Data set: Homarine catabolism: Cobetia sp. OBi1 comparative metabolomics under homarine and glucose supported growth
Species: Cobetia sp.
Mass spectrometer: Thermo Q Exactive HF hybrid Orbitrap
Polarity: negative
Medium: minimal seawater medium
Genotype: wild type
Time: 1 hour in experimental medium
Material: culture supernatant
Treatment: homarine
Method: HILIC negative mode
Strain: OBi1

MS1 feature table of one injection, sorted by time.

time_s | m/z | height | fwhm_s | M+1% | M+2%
556 | 112.954 | 5.0e4 | 29 | - | -
557 | 406.903 | 1.0e5 | 40 | - | -
557 | 152.993 | 8.8e4 | 14 | - | -
557 | 114.935 | 6.3e4 | 20 | - | -
557 | 221.155 | 6.2e4 | 54 | - | -
557 | 333.044 | 5.2e4 | 7 | - | -
558 | 181.059 | 6.9e4 | 12 | - | -
558 | 133.991 | 5.9e4 | 35 | - | -
559 | 179.977 | 6.6e4 | 12 | - | -
559 | 78.918 | 5.7e4 | 9 | - | -
560 | 412.059 | 1.2e5 | 30 | - | -
560 | 221.024 | 1.1e5 | 7 | - | -
560 | 100.039 | 7.5e4 | 16 | - | -
561 | 177.991 | 2.2e5 | 12 | - | -
561 | 413.051 | 1.5e5 | 16 | - | -
561 | 229.018 | 7.1e4 | 10 | - | -
561 | 114.934 | 5.1e4 | 28 | - | -
562 | 61.027 | 8.0e4 | 22 | - | -
562 | 182.013 | 7.4e4 | 9 | - | -
563 | 489.036 | 1.1e5 | 25 | - | -
563 | 195.906 | 9.7e4 | 72 | - | -
564 | 199.007 | 1.0e5 | 19 | - | -
564 | 93.017 | 7.6e4 | 22 | - | -
564 | 173.046 | 7.3e4 | 17 | - | -
564 | 249.970 | 4.8e4 | 8 | - | -
565 | 61.001 | 3.4e5 | 57 | - | -
565 | 313.932 | 2.2e5 | 122 | - | -
565 | 354.996 | 1.3e5 | 16 | - | -
565 | 212.132 | 7.3e4 | 18 | - | -
565 | 202.982 | 5.8e4 | 8 | - | -
565 | 239.096 | 5.3e4 | 7 | - | -
566 | 82.040 | 3.7e5 | 6 | - | -
566 | 68.013 | 3.0e5 | 10 | - | -
566 | 148.051 | 2.9e5 | 6 | - | -
566 | 66.009 | 2.7e5 | 6 | - | -
566 | 136.051 | 2.4e5 | 15 | - | -
566 | 123.056 | 2.0e5 | 14 | - | -
566 | 108.019 | 2.0e5 | 6 | - | -
566 | 111.055 | 2.0e5 | 6 | - | -
566 | 95.024 | 2.0e5 | 6 | - | -
566 | 122.035 | 1.8e5 | 5 | - | -
566 | 133.051 | 1.7e5 | 13 | - | -
566 | 162.067 | 1.3e5 | 9 | - | -
566 | 93.008 | 1.1e5 | 14 | - | -
566 | 96.056 | 9.4e4 | 14 | - | -
566 | 177.078 | 8.7e4 | 23 | - | -
566 | 121.040 | 8.7e4 | 12 | - | -
566 | 185.082 | 8.0e4 | 26 | - | -
566 | 202.073 | 7.6e4 | 9 | - | -
566 | 144.056 | 7.5e4 | 11 | - | -
566 | 190.073 | 6.0e4 | 8 | - | -
566 | 68.024 | 5.9e4 | 5 | - | -
566 | 146.035 | 5.5e4 | 8 | - | -
566 | 108.056 | 5.4e4 | 9 | - | -
566 | 112.040 | 4.8e4 | 6 | - | -
567 | 118.014 | 1.7e5 | 9 | - | -
567 | 100.003 | 5.7e4 | 31 | - | -
567 | 164.035 | 5.6e4 | 9 | - | -
567 | 215.093 | 5.1e4 | 11 | - | -
567 | 197.507 | 5.0e4 | 13 | - | -
567 | 117.018 | 6.2e4 | 21 | - | -
567 | 181.047 | 6.0e4 | 8 | - | -
568 | 198.989 | 7.6e4 | 12 | - | -
569 | 203.093 | 8.8e4 | 17 | - | -
569 | 135.029 | 7.4e4 | 17 | - | -
570 | 214.080 | 3.3e5 | 115 | - | -
570 | 100.985 | 1.7e5 | 60 | - | -
570 | 72.008 | 9.7e4 | 30 | - | -
570 | 94.992 | 7.6e4 | 6 | - | -
571 | 120.056 | 3.3e5 | 12 | - | -
571 | 105.045 | 3.1e5 | 12 | - | -
571 | 118.040 | 2.6e5 | 4 | - | -
571 | 131.036 | 2.5e5 | 5 | - | -
571 | 130.040 | 2.1e5 | 12 | - | -
571 | 171.067 | 2.1e5 | 12 | - | -
571 | 91.021 | 1.5e5 | 61 | - | -
571 | 198.079 | 8.7e4 | 14 | - | -
571 | 225.090 | 7.9e4 | 10 | - | -
571 | 203.002 | 7.2e4 | 12 | - | -
571 | 96.008 | 5.4e4 | 5 | - | -
572 | 210.497 | 9.0e4 | 12 | - | -
572 | 190.014 | 7.5e4 | 19 | - | -
572 | 191.056 | 6.9e4 | 4 | - | -
573 | 195.016 | 2.2e5 | 11 | - | -
573 | 96.984 | 1.8e5 | 246 | - | -
573 | 253.087 | 1.2e5 | 79 | - | -
574 | 205.997 | 2.5e5 | 12 | - | -
574 | 87.019 | 2.2e5 | 14 | - | -
574 | 255.009 | 1.1e5 | 15 | - | -
574 | 224.495 | 5.3e4 | 6 | - | -
576 | 122.002 | 1.0e5 | 13 | - | -
576 | 61.027 | 7.7e4 | 12 | - | -
576 | 245.013 | 5.3e4 | 8 | - | -
577 | 283.630 | 6.2e4 | 80 | - | -
577 | 468.113 | 5.0e4 | 12 | - | -
578 | 202.002 | 1.7e5 | 16 | - | -
578 | 269.013 | 1.2e5 | 16 | - | -
578 | 61.036 | 7.6e4 | 36 | - | -
578 | 133.991 | 5.7e4 | 26 | - | -
578 | 151.040 | 5.3e4 | 25 | - | -
579 | 77.969 | 1.7e5 | 110 | - | -
579 | 61.003 | 7.3e4 | 9 | - | -
579 | 94.992 | 7.2e4 | 14 | - | -
579 | 201.077 | 6.2e4 | 9 | - | -
580 | 166.050 | 6.1e4 | 11 | - | -
580 | 481.957 | 2.1e5 | 15 | - | -
580 | 163.040 | 9.7e4 | 11 | - | -
580 | 201.088 | 5.0e4 | 15 | - | -
580 | 341.110 | 5.0e4 | 12 | - | -
581 | 269.994 | 1.3e5 | 11 | - | -
581 | 327.984 | 6.5e4 | 4 | - | -
581 | 129.055 | 6.5e4 | 70 | - | -
581 | 114.933 | 6.1e4 | 10 | - | -
581 | 490.097 | 5.5e4 | 6 | - | -
581 | 123.455 | 5.4e4 | 24 | - | -
581 | 108.045 | 5.4e4 | 11 | - | -
581 | 326.188 | 5.2e4 | 13 | - | -
582 | 184.991 | 2.0e5 | 17 | - | -
582 | 122.035 | 1.1e5 | 6 | - | -
582 | 96.056 | 6.6e4 | 14 | - | -
582 | 483.016 | 6.4e4 | 9 | - | -
583 | 95.975 | 4.1e5 | 6 | - | -
583 | 207.030 | 2.5e5 | 9 | - | -
583 | 251.995 | 1.6e5 | 13 | - | -
583 | 203.031 | 1.1e5 | 27 | - | -
583 | 212.873 | 1.0e5 | 129 | - | -
583 | 291.976 | 1.0e5 | 12 | - | -
583 | 195.030 | 7.3e4 | 14 | - | -
584 | 337.907 | 7.0e4 | 30 | - | -
584 | 149.060 | 5.5e4 | 8 | - | -
585 | 95.024 | 1.5e5 | 10 | - | -
585 | 217.120 | 1.1e5 | 14 | - | -
585 | 227.623 | 7.9e4 | 36 | - | -
586 | 82.029 | 2.4e5 | 12 | - | -
587 | 121.029 | 2.5e5 | 78 | - | -
587 | 172.976 | 5.1e4 | 7 | - | -
588 | 173.082 | 2.7e5 | 12 | - | -
588 | 201.015 | 7.7e4 | 6 | - | -
588 | 143.071 | 6.2e4 | 26 | - | -
589 | 131.036 | 2.0e5 | 5 | - | -
589 | 118.040 | 1.6e5 | 5 | - | -
589 | 93.008 | 7.8e4 | 14 | - | -
589 | 63.991 | 7.3e4 | 23 | - | -
589 | 61.027 | 7.1e4 | 34 | - | -
590 | 145.051 | 3.7e5 | 11 | - | -
590 | 65.013 | 2.9e5 | 4 | - | -
590 | 163.062 | 2.1e5 | 5 | - | -
590 | 123.056 | 2.1e5 | 9 | - | -
590 | 105.045 | 2.1e5 | 10 | - | -
590 | 120.056 | 2.1e5 | 12 | - | -
590 | 121.051 | 2.0e5 | 12 | - | -
590 | 136.051 | 2.0e5 | 5 | - | -
590 | 134.035 | 1.9e5 | 10 | - | -
590 | 171.067 | 1.8e5 | 6 | - | -
590 | 157.051 | 1.5e5 | 10 | - | -
590 | 130.040 | 1.5e5 | 6 | - | -
590 | 133.051 | 1.5e5 | 19 | - | -
590 | 159.067 | 1.5e5 | 11 | - | -
590 | 186.078 | 1.4e5 | 5 | - | -
590 | 147.067 | 1.1e5 | 9 | - | -
590 | 172.062 | 9.2e4 | 10 | - | -
590 | 137.035 | 7.6e4 | 52 | - | -
590 | 198.079 | 6.9e4 | 11 | - | -
591 | 92.024 | 2.5e5 | 11 | - | -
591 | 202.499 | 1.6e5 | 16 | - | -
592 | 229.029 | 3.0e5 | 26 | - | -
592 | 79.956 | 1.2e5 | 12 | - | -
592 | 182.043 | 7.0e4 | 9 | - | -
592 | 117.018 | 6.1e4 | 17 | - | -
593 | 269.942 | 3.4e5 | 10 | - | -
593 | 347.920 | 1.4e5 | 11 | - | -
593 | 272.884 | 1.1e5 | 29 | - | -
593 | 117.928 | 9.8e4 | 87 | - | -
593 | 179.056 | 6.4e4 | 17 | - | -
593 | 200.042 | 6.1e4 | 8 | - | -
593 | 207.030 | 5.6e4 | 7 | - | -
594 | 142.050 | 3.7e5 | 10 | - | -
594 | 179.997 | 2.2e5 | 10 | - | -
594 | 97.971 | 1.7e5 | 10 | - | -
594 | 78.966 | 1.5e5 | 102 | - | -
594 | 116.071 | 1.3e5 | 10 | - | -
594 | 271.029 | 6.7e4 | 25 | - | -
594 | 135.955 | 5.9e4 | 8 | - | -
595 | 257.013 | 9.1e4 | 14 | - | -
595 | 271.040 | 5.5e4 | 10 | - | -
596 | 61.017 | 2.4e5 | 8 | - | -
596 | 82.960 | 6.3e4 | 12 | - | -
598 | 227.620 | 8.1e4 | 27 | - | -
598 | 135.044 | 6.6e4 | 35 | - | -
598 | 136.051 | 2.0e5 | 7 | - | -
598 | 317.065 | 7.6e4 | 19 | - | -
598 | 221.155 | 5.2e4 | 17 | - | -
599 | 96.969 | 6.4e4 | 16 | - | -
599 | 166.022 | 6.1e4 | 30 | - | -
599 | 93.017 | 5.3e4 | 31 | - | -
600 | 187.061 | 1.4e5 | 17 | - | -
600 | 125.035 | 9.3e4 | 8 | - | -
600 | 216.981 | 7.2e4 | 22 | - | -
602 | 254.998 | 8.4e4 | 11 | - | -
602 | 147.030 | 5.0e4 | 10 | - | -
603 | 382.991 | 3.0e5 | 14 | - | -
603 | 201.077 | 9.7e4 | 22 | - | -
603 | 192.491 | 5.2e4 | 8 | - | -
603 | 249.971 | 4.9e4 | 7 | - | -
604 | 219.027 | 1.9e5 | 10 | - | -
604 | 110.024 | 5.8e4 | 12 | - | -
605 | 202.997 | 2.3e5 | 16 | - | -
606 | 223.003 | 1.8e5 | 12 | - | -
606 | 227.058 | 8.3e4 | 45 | - | -
606 | 198.956 | 5.1e4 | 31 | - | -
607 | 191.989 | 2.4e5 | 16 | - | -
607 | 248.080 | 8.1e4 | 9 | - | -
607 | 117.091 | 4.9e4 | 18 | - | -
609 | 61.004 | 7.8e4 | 7 | - | -
610 | 92.024 | 4.0e5 | 6 | - | -
610 | 121.051 | 4.0e5 | 4 | - | -
610 | 171.067 | 4.0e5 | 4 | - | -
610 | 65.013 | 3.8e5 | 6 | - | -
610 | 148.051 | 3.8e5 | 4 | - | -
610 | 105.045 | 3.6e5 | 4 | - | -
610 | 133.051 | 3.5e5 | 4 | - | -
610 | 163.062 | 3.5e5 | 7 | - | -
610 | 118.040 | 3.4e5 | 4 | - | -
610 | 186.078 | 3.4e5 | 5 | - | -
610 | 136.051 | 3.3e5 | 7 | - | -
610 | 68.013 | 3.3e5 | 8 | - | -
610 | 82.029 | 3.3e5 | 5 | - | -
610 | 157.051 | 3.2e5 | 4 | - | -
610 | 134.035 | 2.9e5 | 5 | - | -
610 | 122.035 | 2.8e5 | 7 | - | -
610 | 123.056 | 2.7e5 | 9 | - | -
610 | 150.067 | 2.7e5 | 6 | - | -
610 | 147.067 | 2.3e5 | 6 | - | -
610 | 66.009 | 2.3e5 | 7 | - | -
610 | 159.067 | 2.3e5 | 7 | - | -
610 | 95.024 | 2.1e5 | 7 | - | -
610 | 175.062 | 2.0e5 | 9 | - | -
610 | 110.035 | 2.0e5 | 8 | - | -
610 | 189.077 | 1.8e5 | 20 | - | -
610 | 146.072 | 1.8e5 | 6 | - | -
610 | 90.009 | 1.8e5 | 4 | - | -
610 | 162.067 | 1.8e5 | 6 | - | -
610 | 124.051 | 1.8e5 | 8 | - | -
610 | 144.056 | 1.7e5 | 5 | - | -
610 | 108.019 | 1.7e5 | 6 | - | -
610 | 177.078 | 1.7e5 | 6 | - | -
610 | 65.997 | 1.6e5 | 7 | - | -
610 | 149.046 | 1.6e5 | 7 | - | -
610 | 121.040 | 1.3e5 | 6 | - | -
610 | 114.019 | 1.3e5 | 7 | - | -
610 | 173.083 | 1.3e5 | 6 | - | -
610 | 172.062 | 1.2e5 | 5 | - | -
610 | 181.071 | 1.2e5 | 16 | - | -
610 | 161.083 | 1.2e5 | 6 | - | -
610 | 111.019 | 1.2e5 | 5 | - | -
610 | 160.051 | 1.1e5 | 8 | - | -
610 | 137.035 | 1.1e5 | 7 | - | -
610 | 134.072 | 1.0e5 | 7 | - | -
610 | 67.029 | 9.3e4 | 11 | - | -
610 | 96.056 | 9.0e4 | 44 | - | -
610 | 127.050 | 7.9e4 | 9 | - | -
610 | 210.079 | 7.2e4 | 17 | - | -
610 | 286.913 | 6.6e4 | 36 | - | -
610 | 114.933 | 5.0e4 | 26 | - | -
612 | 87.044 | 1.7e5 | 174 | - | -
612 | 141.001 | 1.6e5 | 10 | - | -
612 | 247.029 | 1.1e5 | 14 | - | -
615 | 61.001 | 3.1e5 | 6 | - | -
616 | 94.992 | 9.0e4 | 44 | - | -
616 | 72.008 | 6.8e4 | 32 | - | -
616 | 200.997 | 4.9e4 | 9 | - | -
617 | 198.078 | 8.6e4 | 36 | - | -
618 | 117.019 | 7.3e4 | 24 | - | -
618 | 167.057 | 5.3e4 | 17 | - | -
619 | 127.025 | 6.6e4 | 17 | - | -
619 | 108.056 | 5.0e4 | 9 | - | -
620 | 301.999 | 9.3e4 | 13 | - | -
622 | 61.036 | 7.7e4 | 55 | - | -
623 | 246.016 | 9.0e4 | 14 | - | -
623 | 337.907 | 6.3e4 | 36 | - | -
624 | 61.001 | 2.7e5 | 5 | - | -
624 | 114.004 | 1.5e5 | 6 | - | -
624 | 176.986 | 5.3e4 | 6 | - | -
625 | 199.007 | 9.2e4 | 13 | - | -
625 | 215.998 | 7.9e4 | 19 | - | -
626 | 206.952 | 5.6e4 | 7 | - | -
626 | 258.922 | 5.5e4 | 9 | - | -
626 | 273.008 | 4.9e4 | 9 | - | -
627 | 293.892 | 6.3e4 | 13 | - | -
627 | 317.065 | 5.7e4 | 22 | - | -
628 | 203.489 | 2.1e5 | 15 | - | -
629 | 65.997 | 1.1e5 | 11 | - | -
629 | 165.040 | 9.9e4 | 15 | - | -
629 | 195.906 | 9.4e4 | 73 | - | -
629 | 285.008 | 6.7e4 | 13 | - | -
630 | 237.007 | 6.3e4 | 11 | - | -
630 | 112.954 | 4.7e4 | 8 | - | -
630 | 191.999 | 7.7e4 | 18 | - | -
630 | 114.506 | 6.1e4 | 12 | - | -
630 | 214.934 | 5.8e4 | 15 | - | -
632 | 184.020 | 1.4e5 | 13 | - | -
632 | 103.998 | 9.7e4 | 14 | - | -
632 | 121.040 | 8.2e4 | 19 | - | -
632 | 212.132 | 7.2e4 | 8 | - | -
632 | 190.073 | 6.9e4 | 7 | - | -
632 | 155.009 | 5.8e4 | 8 | - | -
632 | 71.013 | 4.9e4 | 11 | - | -
632 | 183.067 | 4.8e4 | 6 | - | -
632 | 149.046 | 8.3e4 | 11 | - | -
632 | 200.997 | 5.7e4 | 12 | - | -
632 | 144.975 | 4.9e4 | 8 | - | -
634 | 61.017 | 1.9e5 | 10 | - | -
634 | 212.938 | 1.2e5 | 69 | - | -
634 | 173.083 | 6.9e4 | 22 | - | -
634 | 337.907 | 5.0e4 | 19 | - | -
635 | 65.013 | 3.8e5 | 7 | - | -
635 | 175.061 | 1.7e5 | 14 | - | -
635 | 203.999 | 7.2e4 | 16 | - | -
635 | 167.057 | 7.0e4 | 9 | - | -
635 | 134.072 | 5.6e4 | 9 | - | -
636 | 193.014 | 8.4e4 | 10 | - | -
636 | 136.936 | 5.4e4 | 26 | - | -
637 | 141.001 | 1.7e5 | 23 | - | -
638 | 198.956 | 7.0e4 | 31 | - | -
638 | 61.011 | 6.6e4 | 16 | - | -
638 | 110.024 | 5.3e4 | 22 | - | -
640 | 67.029 | 6.3e4 | 7 | - | -
641 | 242.997 | 1.0e5 | 22 | - | -
641 | 63.991 | 6.7e4 | 29 | - | -
642 | 61.027 | 7.7e4 | 67 | - | -
642 | 218.512 | 7.4e4 | 17 | - | -
643 | 125.006 | 5.9e4 | 7 | - | -
644 | 233.925 | 1.0e5 | 57 | - | -
645 | 145.985 | 3.1e5 | 14 | - | -
645 | 100.985 | 2.1e5 | 174 | - | -
645 | 156.943 | 1.7e5 | 92 | - | -
646 | 196.002 | 1.1e5 | 6 | - | -
646 | 245.013 | 1.1e5 | 18 | - | -
646 | 157.012 | 1.0e5 | 45 | - | -
646 | 170.028 | 7.1e4 | 6 | - | -
646 | 283.630 | 6.4e4 | 70 | - | -
646 | 149.046 | 5.9e4 | 6 | - | -
646 | 270.929 | 5.6e4 | 6 | - | -
646 | 123.056 | 2.2e5 | 6 | - | -
646 | 146.072 | 1.1e5 | 8 | - | -
647 | 174.954 | 4.1e5 | 119 | - | -
647 | 211.282 | 8.4e4 | 32 | - | -
648 | 211.007 | 2.4e5 | 14 | - | -
649 | 91.058 | 4.1e5 | 14 | - | -
649 | 292.981 | 8.9e4 | 16 | - | -
649 | 227.623 | 7.9e4 | 13 | - | -
649 | 190.073 | 5.2e4 | 8 | - | -
650 | 292.892 | 1.5e5 | 69 | - | -
651 | 128.002 | 3.0e5 | 11 | - | -
651 | 310.903 | 2.3e5 | 85 | 25 | -
651 | 164.035 | 4.9e4 | 6 | - | -
652 | 227.619 | 9.8e4 | 36 | - | -
653 | 155.946 | 2.2e5 | 117 | - | -
653 | 134.960 | 2.1e5 | 156 | - | -
653 | 80.011 | 1.1e5 | 61 | - | -
653 | 430.979 | 8.8e4 | 15 | - | -
653 | 61.003 | 8.6e4 | 15 | - | -
653 | 216.089 | 5.4e4 | 8 | - | -
653 | 166.050 | 5.0e4 | 5 | - | -
654 | 65.997 | 1.2e5 | 21 | - | -
654 | 249.971 | 5.8e4 | 24 | - | -
655 | 194.940 | 1.5e5 | 6 | - | -
655 | 143.071 | 5.5e4 | 15 | - | -
655 | 100.003 | 4.9e4 | 7 | - | -
656 | 191.999 | 1.4e5 | 19 | - | -
656 | 336.328 | 7.3e4 | 18 | - | -
656 | 337.907 | 5.1e4 | 20 | - | -
657 | 212.015 | 1.4e5 | 13 | - | -
657 | 191.507 | 8.8e4 | 17 | - | -
658 | 195.008 | 9.0e4 | 17 | - | -
658 | 129.055 | 7.8e4 | 80 | - | -
658 | 270.929 | 5.7e4 | 14 | - | -
658 | 234.922 | 8.6e4 | 116 | - | -
658 | 123.457 | 5.8e4 | 133 | - | -
659 | 61.017 | 1.8e5 | 7 | - | -
659 | 214.934 | 4.9e4 | 22 | - | -
660 | 99.019 | 1.3e5 | 8 | - | -
660 | 212.132 | 7.1e4 | 14 | - | -
661 | 189.078 | 1.2e5 | 22 | - | -
663 | 317.065 | 4.9e4 | 8 | - | -
664 | 157.061 | 3.4e5 | 12 | - | -
664 | 195.992 | 6.7e4 | 15 | - | -
664 | 164.046 | 6.2e4 | 9 | - | -
664 | 227.058 | 5.6e4 | 6 | - | -
665 | 241.018 | 7.2e4 | 11 | - | -
665 | 143.071 | 5.2e4 | 13 | - | -
667 | 92.024 | 3.9e5 | 4 | - | -
667 | 65.013 | 3.6e5 | 5 | - | -
667 | 68.013 | 3.3e5 | 5 | - | -
667 | 82.040 | 2.7e5 | 5 | - | -
667 | 82.029 | 2.6e5 | 14 | - | -
667 | 148.051 | 2.6e5 | 6 | - | -
667 | 136.051 | 2.5e5 | 5 | - | -
667 | 131.036 | 2.4e5 | 11 | - | -
667 | 134.035 | 2.3e5 | 11 | - | -
